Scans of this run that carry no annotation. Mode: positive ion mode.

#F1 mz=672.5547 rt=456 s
672.5573;137 669.5689;58 669.5287;47 395.2535;102 394.2494;457
291.2372;268 290.2333;999 126.9747;61

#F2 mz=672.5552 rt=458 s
672.5497;145 670.5687;53 670.5123;52 669.5488;92 609.2692;40
395.2522;159 394.2476;498 291.2371;255 290.2343;999 276.1089;44
126.9760;53

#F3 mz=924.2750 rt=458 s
445.1154;156 431.0776;83 430.0839;147 429.0825;335 373.0912;92
372.0944;149 371.0929;439 360.0230;104 359.0194;294 357.0589;206
356.0617;265 355.0612;999 341.0105;79 300.0524;80 299.0518;280
297.0734;91 284.9960;102 223.0472;120

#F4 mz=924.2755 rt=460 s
445.1152;126 430.0844;156 429.0828;372 372.0940;137 371.0919;545
360.0204;113 359.0200;349 357.0600;155 356.0625;382 355.0610;999
341.0100;108 300.0514;108 299.0537;344 297.0708;99 284.9973;179
281.0384;113 223.0476;106 167.0347;77

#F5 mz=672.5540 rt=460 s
672.5546;161 670.6556;40 670.5607;80 669.5609;102 395.2536;86
394.2498;426 291.2361;158 290.2328;999

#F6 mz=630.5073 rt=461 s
630.5018;99 375.2616;222 374.2588;999 116.0433;130

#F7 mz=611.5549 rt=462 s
611.5566;92 579.4003;44 578.3995;291 577.4009;372 576.3978;999
215.1646;52 203.1609;66 189.1449;59 175.1272;74 173.1107;41
161.1091;47 149.1087;44 147.0919;56 135.0938;44 123.0909;69
109.0733;47 95.0562;66

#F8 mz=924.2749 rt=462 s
445.1156;168 431.0811;92 430.0828;128 429.0822;430 373.0819;93
372.0917;146 371.0918;449 360.0170;161 359.0212;402 357.0594;356
356.0620;431 355.0605;999 341.0103;187 300.0538;103 299.0503;343
284.9989;188 281.0386;92 223.0473;200

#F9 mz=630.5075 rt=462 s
630.5064;70 375.2626;260 374.2587;999 116.0434;181 98.0310;49

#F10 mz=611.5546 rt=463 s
611.5493;117 579.4008;51 578.3970;346 577.4009;321 576.3981;999
540.4302;46 355.0608;101 203.1604;43 163.1266;66 149.1084;61
121.0743;44

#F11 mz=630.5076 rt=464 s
630.5072;92 375.2615;223 374.2585;999 116.0438;173 98.0309;53

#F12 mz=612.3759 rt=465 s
612.3754;318 579.3967;69 578.3967;313 577.4041;460 576.4000;999
540.4264;40 355.0602;104 299.0509;40

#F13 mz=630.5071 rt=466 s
630.5074;92 375.2626;247 374.2589;999 116.0435;167 98.0308;43

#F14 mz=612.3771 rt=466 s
612.3762;390 579.4000;102 578.3976;373 577.4009;360 576.3984;999
355.0600;104

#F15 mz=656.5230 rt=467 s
656.5217;101 654.6559;94 376.2620;52 375.2635;236 374.2587;999
352.2742;102 117.0465;41 116.0432;582 98.0307;110

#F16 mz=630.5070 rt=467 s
630.5074;90 375.2620;236 374.2586;999 116.0436;176 98.0306;41

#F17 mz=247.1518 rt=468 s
189.0922;41 165.0918;144 148.0646;257 125.0642;99 124.0611;999
107.0316;60

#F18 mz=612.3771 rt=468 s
612.3766;426 579.3967;64 578.3971;423 577.4028;406 576.3986;999
357.0581;41 356.0609;66 355.0617;222 299.0503;75 284.9959;91
239.0805;92

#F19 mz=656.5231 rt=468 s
656.5226;114 654.6506;40 375.2626;245 374.2583;999 352.2759;111
116.0434;512 98.0305;95

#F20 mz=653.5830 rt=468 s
375.2619;155 374.2588;999 352.2747;158 116.0429;561 98.0306;144

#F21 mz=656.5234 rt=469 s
656.5211;104 654.6569;42 376.2662;41 375.2620;242 374.2588;999
352.2762;48 116.0435;333 98.0306;75

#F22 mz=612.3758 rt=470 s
612.3762;365 579.4030;83 578.3964;298 577.4018;354 576.3989;999
357.0603;96 356.0629;128 355.0611;367 300.0464;46 299.0500;136
284.9985;154 240.0810;51 239.0789;145 221.0671;59 210.1292;51
167.0343;48 149.0218;92 73.0127;51

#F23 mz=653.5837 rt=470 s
375.2621;139 374.2583;999 352.2753;44 116.0439;349 98.0312;79

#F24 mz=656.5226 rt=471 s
656.5233;107 375.2621;227 374.2584;999 352.2753;47 116.0434;300
98.0303;65

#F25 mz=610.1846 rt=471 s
579.4000;59 578.3941;187 577.4014;263 576.3976;999 418.9920;70
415.0295;57 357.0609;95 356.0632;73 355.0610;389 299.0468;162
284.9971;116 281.0383;56 266.9892;65 239.0783;165 221.0665;95
210.1305;83 167.0332;75 149.0207;90

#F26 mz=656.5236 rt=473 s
656.5251;112 654.6564;47 376.2626;42 375.2637;237 374.2589;999
116.0438;205 98.0302;44

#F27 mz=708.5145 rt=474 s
706.4370;40 706.3649;455 705.6404;41 705.5425;40 665.4610;96
664.4570;360 663.4546;689 622.3380;94 609.3926;111 608.3928;456
607.3936;999 553.3314;49 552.3295;410 551.3259;871 496.2674;313
495.2630;865 440.1956;45 439.2003;100

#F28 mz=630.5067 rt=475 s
628.4874;65 628.3901;763 627.5434;69 627.3959;327 594.4183;74
593.4205;410 592.4142;999 591.4185;904 590.4151;667 554.4321;86
479.2678;79 375.2656;105 374.2608;442 355.0591;109 352.1636;136
349.1887;73 239.0721;66 149.1055;111

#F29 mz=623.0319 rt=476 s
623.0312;999 591.4201;67 590.4162;235 558.0162;235 541.0050;108
540.0035;920 477.9860;327 475.9886;204 457.9753;58 455.9827;171
415.9669;141 413.9692;104 393.9641;186 373.9561;42 353.9472;49
351.9511;55 331.9438;118 289.9319;62

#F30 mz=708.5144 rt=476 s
706.5735;47 706.3672;305 705.4838;42 665.4559;67 664.4551;387
663.4551;814 609.3979;99 608.3925;464 607.3917;998 553.3283;65
552.3289;358 551.3291;999 496.2658;291 495.2619;855 439.1994;193

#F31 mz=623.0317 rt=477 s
623.0319;999 591.4168;90 590.4150;337 558.0142;300 541.0090;123
540.0045;846 478.9787;47 477.9843;315 475.9907;178 457.9755;58
455.9819;190 415.9654;125 413.9707;134 393.9632;174 353.9467;49
351.9495;56 331.9453;112 289.9318;51

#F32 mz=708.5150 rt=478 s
706.3605;202 665.4641;91 664.4600;329 663.4531;637 622.3405;41
609.3997;99 608.3922;407 607.3901;999 553.3353;72 552.3308;387
551.3269;917 497.2712;59 496.2666;325 495.2626;869 440.2028;46
439.1997;184

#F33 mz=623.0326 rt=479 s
623.0312;999 591.4185;110 590.4155;337 558.0135;265 541.0085;118
540.0045;934 478.9817;55 477.9858;331 475.9888;247 457.9802;58
455.9841;189 415.9685;132 413.9717;143 393.9643;246 351.9525;85
331.9430;115 289.9317;68 125.9650;56

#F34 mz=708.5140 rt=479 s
706.3615;138 665.4584;90 664.4602;330 663.4547;601 609.3979;81
608.3950;480 607.3914;897 553.3357;62 552.3305;323 551.3270;999
497.2642;42 496.2672;234 495.2625;852 440.2023;61 439.1974;192
383.1328;42

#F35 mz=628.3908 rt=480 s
628.3893;262 626.3921;362 593.4139;138 592.4145;394 591.4180;430
590.4149;999 554.4414;52 349.1891;61

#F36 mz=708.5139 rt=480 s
706.3629;142 665.4628;82 664.4584;287 663.4542;620 609.3948;77
608.3941;358 607.3896;882 553.3319;84 552.3280;340 551.3264;905
497.2776;57 496.2648;293 495.2627;999 439.1987;160

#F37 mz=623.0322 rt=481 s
623.0320;999 591.4193;111 590.4152;370 558.0156;252 541.0060;96
540.0038;737 477.9857;279 475.9879;143 457.9741;43 455.9810;135
415.9678;102 413.9707;95 393.9626;188 351.9513;67 331.9457;99
289.9291;72 287.9339;34 125.9675;38

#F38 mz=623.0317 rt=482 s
623.0311;999 592.4130;53 591.4166;144 590.4154;510 558.0162;263
541.0048;98 540.0045;951 477.9845;311 475.9890;152 455.9826;155
415.9634;147 413.9702;125 393.9629;171 353.9466;57 351.9528;65
331.9435;122 329.9472;52 289.9308;70

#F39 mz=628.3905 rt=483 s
628.3908;271 626.3929;403 593.4184;149 592.4155;426 591.4188;461
590.4153;999 554.4347;40

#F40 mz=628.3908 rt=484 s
628.3896;252 626.3915;402 593.4172;115 592.4138;382 591.4180;422
590.4155;999 554.4365;45 548.4041;41

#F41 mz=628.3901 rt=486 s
628.3876;268 626.3911;446 593.4155;120 592.4124;435 591.4178;420
590.4153;999 554.4343;49

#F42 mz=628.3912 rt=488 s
628.3915;192 626.3902;344 593.4156;161 592.4136;380 591.4182;427
590.4149;999

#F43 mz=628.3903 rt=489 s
628.3915;246 626.3913;410 593.4140;132 592.4135;411 591.4174;390
590.4148;999

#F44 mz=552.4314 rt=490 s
550.6260;999 472.3666;155 459.3545;178 380.2946;97 337.2392;96
336.2385;144 205.1396;358 177.1431;114 177.1045;96 171.0954;157
161.1093;139 159.0934;146 157.0784;96 147.0944;122 135.0551;104
123.0906;100 121.0746;107 119.0592;144

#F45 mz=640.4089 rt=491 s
640.4074;495 607.4299;114 606.4302;375 605.4344;409 604.4309;999
568.4567;50 283.2511;44

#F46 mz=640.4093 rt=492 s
640.4081;382 607.4311;95 606.4307;307 605.4356;413 604.4315;999

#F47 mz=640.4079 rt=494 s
640.4088;449 607.4322;100 606.4299;360 605.4352;395 604.4310;999

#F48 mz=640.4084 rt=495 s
640.4088;390 607.4329;98 606.4300;370 605.4335;394 604.4313;999

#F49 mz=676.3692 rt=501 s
676.3693;461 674.3707;623 674.2986;46 643.3950;50 642.3878;140
641.5313;57 641.3953;326 640.5231;48 640.3883;697 639.3974;427
638.3934;999 604.4214;95 603.4165;62 602.4230;132 384.2076;61
383.2069;71 382.2099;89 364.3115;45

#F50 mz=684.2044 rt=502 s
431.0809;120 430.0839;246 429.0845;580 361.0190;203 360.0206;243
359.0198;999 357.0597;119 356.0624;208 355.0603;496 342.0120;143
341.0091;315 299.0502;283 284.9958;213 239.0798;414 225.0277;242
221.0641;191 167.0340;238 149.0213;129

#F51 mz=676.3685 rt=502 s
676.3699;597 674.3705;668 643.3882;55 642.3892;173 641.3934;288
640.3929;607 639.3972;443 638.3904;999 604.4171;43 603.4193;84
602.4128;150 420.1838;51 418.1811;98 383.2070;66 382.2073;123
381.2168;48

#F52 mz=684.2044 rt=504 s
431.0842;107 430.0825;192 429.0821;491 361.0188;134 360.0200;221
359.0202;999 357.0581;143 356.0600;165 355.0612;527 341.0061;277
299.0510;247 284.9953;128 240.0806;159 239.0794;473 225.0257;296
221.0703;123 167.0343;210 149.0219;148

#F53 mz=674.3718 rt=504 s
674.3701;440 672.4194;114 642.3895;109 641.3973;251 640.3897;505
639.3966;462 638.3925;999 604.4183;65 602.4146;122 420.1885;59
419.1859;63 418.1879;205 417.1895;72 416.1862;71 383.2129;72
382.2051;333 381.2121;191 380.2083;290

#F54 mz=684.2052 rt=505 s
430.0829;210 429.0829;417 374.2542;133 361.0168;193 360.0197;222
359.0194;999 356.0606;201 355.0609;481 342.0116;125 341.0078;282
299.0477;168 284.9975;199 281.0376;108 239.0776;324 225.0256;247
221.0676;144 149.0222;198 73.0135;111

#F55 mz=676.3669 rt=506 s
676.3665;594 674.3699;580 643.3932;42 642.3885;162 641.3944;280
640.3899;731 639.3948;481 638.3925;999 604.4086;44 603.4218;72
602.4118;137 420.1846;64 419.1857;52 383.2126;87 382.2094;105
381.2168;49

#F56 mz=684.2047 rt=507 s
681.5535;128 430.0833;244 429.0822;661 374.2589;200 361.0211;188
360.0190;337 359.0203;999 357.0574;147 356.0599;158 355.0610;595
341.0070;181 299.0519;331 284.9955;124 239.0791;560 225.0267;359
221.0685;185 167.0347;162 149.0208;184

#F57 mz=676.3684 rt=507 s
676.3640;565 674.3717;581 673.5489;48 642.3847;170 641.3937;214
640.3881;662 639.3982;348 638.3936;999 604.4156;102 602.4117;100
419.1902;60 383.2091;49 382.2047;107 381.2075;71 380.2144;47

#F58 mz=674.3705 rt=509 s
674.3717;647 672.4131;98 642.3873;91 641.3914;212 640.3912;564
639.3943;400 638.3911;999 603.4211;69 602.4147;107 598.3901;59
420.1827;70 419.1831;76 418.1883;196 417.1916;54 416.1877;75
382.2071;330 381.2120;127 380.2115;289

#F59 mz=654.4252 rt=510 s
654.4229;382 621.4492;108 620.4456;261 619.4528;365 618.4459;999

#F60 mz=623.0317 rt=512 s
623.0317;911 621.5045;102 558.0142;312 541.0029;94 540.0045;999
477.9841;429 475.9875;193 457.9802;67 455.9822;184 415.9634;133
413.9705;156 395.9612;50 393.9615;214 373.9583;49 351.9500;70
331.9442;136 290.9128;66 289.9298;71

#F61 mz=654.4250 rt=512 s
654.4233;535 621.4475;132 620.4468;388 619.4506;446 618.4451;999

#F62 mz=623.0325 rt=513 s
623.0320;989 621.5049;93 558.0160;322 541.0098;130 540.0046;999
477.9836;382 475.9909;210 457.9780;64 455.9828;169 415.9651;110
413.9706;144 393.9637;253 351.9522;91 333.9429;69 331.9458;111
329.9474;58 289.9309;65 287.9318;61

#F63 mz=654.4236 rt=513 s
654.4250;456 621.4459;102 620.4445;339 619.4534;476 618.4467;999

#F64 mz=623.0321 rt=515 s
623.0313;948 621.5048;98 558.0156;341 541.0079;94 540.0044;999
477.9869;465 475.9900;222 457.9760;102 455.9825;200 415.9686;137
413.9707;187 393.9631;272 353.9466;68 351.9499;98 331.9430;116
291.9262;64 290.9153;80 269.9239;58

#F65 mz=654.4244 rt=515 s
654.4230;556 621.4456;121 620.4478;398 619.4510;500 618.4470;999
582.4644;41

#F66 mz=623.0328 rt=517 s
623.0309;930 621.5054;141 558.0170;270 541.0024;126 540.0050;999
477.9851;348 475.9895;167 457.9773;45 455.9836;136 415.9688;134
413.9667;84 393.9633;145 373.9535;42 351.9526;64 331.9415;88
289.9327;59 269.9255;50

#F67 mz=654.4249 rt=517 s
654.4226;550 621.4507;129 620.4464;373 619.4513;489 618.4465;999

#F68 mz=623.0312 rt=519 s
623.0306;999 621.5057;77 558.0152;295 541.0021;124 540.0042;921
478.9807;54 477.9849;310 475.9907;204 457.9758;56 455.9812;174
415.9688;129 413.9688;85 393.9631;184 391.9683;61 333.9396;48
331.9401;120 289.9295;71 269.9253;51

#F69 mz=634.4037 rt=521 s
634.4025;999 631.5200;61 631.3704;53 593.2725;114 575.2900;53
480.2699;115 479.2660;218 353.1662;108 352.1609;510 240.0781;50
239.0739;460 232.1126;82 226.9334;65 225.0534;130 210.1293;88
109.0742;53

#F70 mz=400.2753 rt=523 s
400.2755;999 398.2629;14 206.0944;23 196.9741;15 158.9415;20
90.9484;15 71.9483;18

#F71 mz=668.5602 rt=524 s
668.5593;999 666.4206;70 665.4017;36 632.4558;66 631.4536;38
630.4544;74 374.2593;146 373.2451;66 372.2421;182 311.2802;116
307.1791;38 290.2367;88 283.2502;160 250.2330;43 190.9531;45
136.0128;117

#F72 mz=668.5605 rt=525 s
668.5602;999 666.6667;55 634.4648;46 633.4605;42 632.4514;50
630.4474;69 375.2579;51 374.2614;93 372.2455;67 311.2840;85
290.2341;110 283.2521;142 237.0951;46 226.9305;44 137.0144;47
136.0135;161 122.9780;65

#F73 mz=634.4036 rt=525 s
634.4044;999 632.6135;83 632.5466;83 479.2716;210 353.1720;95
352.1643;380 252.2232;75 240.0812;71 239.0734;507 232.1141;57
225.0580;190 210.1329;155 196.9743;57 181.0612;67 124.9936;54

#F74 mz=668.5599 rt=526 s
668.5599;999 666.4224;45 632.4472;82 630.4507;56 599.3011;39
374.2594;63 373.2534;63 372.2408;193 312.2876;46 311.2862;91
290.2346;91 283.2509;72 136.0125;158 122.9806;35 107.9364;38
81.0358;33

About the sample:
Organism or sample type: Moorena bouillonii
Instrument: impact HD
Study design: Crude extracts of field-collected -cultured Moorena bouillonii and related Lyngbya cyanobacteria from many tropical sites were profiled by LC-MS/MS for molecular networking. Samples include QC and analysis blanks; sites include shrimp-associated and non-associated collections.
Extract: dichloromethane-methanol (2:1)
Latitude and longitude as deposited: 14.33 S, 170.80 W
Setting: American Samoa
Shrimp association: shrimp
Material: cyanobacterial biomass
Project: Moorena bouillonii extracts
Repository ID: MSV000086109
